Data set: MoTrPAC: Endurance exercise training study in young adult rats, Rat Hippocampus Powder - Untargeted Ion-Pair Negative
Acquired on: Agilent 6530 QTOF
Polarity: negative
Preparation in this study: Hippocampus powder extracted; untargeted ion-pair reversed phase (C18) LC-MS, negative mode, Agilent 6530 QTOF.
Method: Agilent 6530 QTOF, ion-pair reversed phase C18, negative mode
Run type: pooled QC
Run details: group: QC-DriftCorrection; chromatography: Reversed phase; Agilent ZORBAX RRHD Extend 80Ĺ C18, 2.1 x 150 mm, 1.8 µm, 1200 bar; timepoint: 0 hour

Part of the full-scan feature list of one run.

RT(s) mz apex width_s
995 1189.443 2.9e3 37
995 561.361 1.3e3 12
995 937.575 1.1e3 10
996 748.484 1.3e3 10
996 494.329 1.3e3 12
997 464.314 3.8e3 8
998 1020.494 2.1e3 40
998 549.291 1.5e3 5
998 459.331 1.5e3 6
999 851.539 2.1e3 39
999 231.944 2.0e3 24
999 960.528 2.0e3 20
999 826.490 1.3e3 12
999 852.500 1.2e3 19
1000 935.519 2.8e3 40
1000 1190.447 1.4e3 40
1000 295.264 1.3e3 8
1000 889.523 1.1e3 6
1001 904.546 2.1e3 11
1001 794.544 1.6e3 6
1002 850.537 4.5e3 40
1002 907.533 2.3e3 14
1002 779.574 1.1e3 34
1003 544.280 2.1e3 22
1003 878.512 1.3e3 27
1004 1019.490 4.1e3 39
1004 1104.467 3.7e3 42
1004 891.537 1.8e3 31
1005 934.513 5.7e3 41
1005 417.322 3.2e3 8
1005 933.545 2.1e3 20
1005 835.512 1.6e3 17
1007 767.563 2.3e3 24
1008 614.355 4.1e3 7
1008 847.565 1.8e3 27
1008 415.322 1.5e3 5
1008 936.522 1.5e3 30
1009 551.358 4.0e3 9
1009 458.331 2.2e3 6
1009 817.578 1.8e3 21
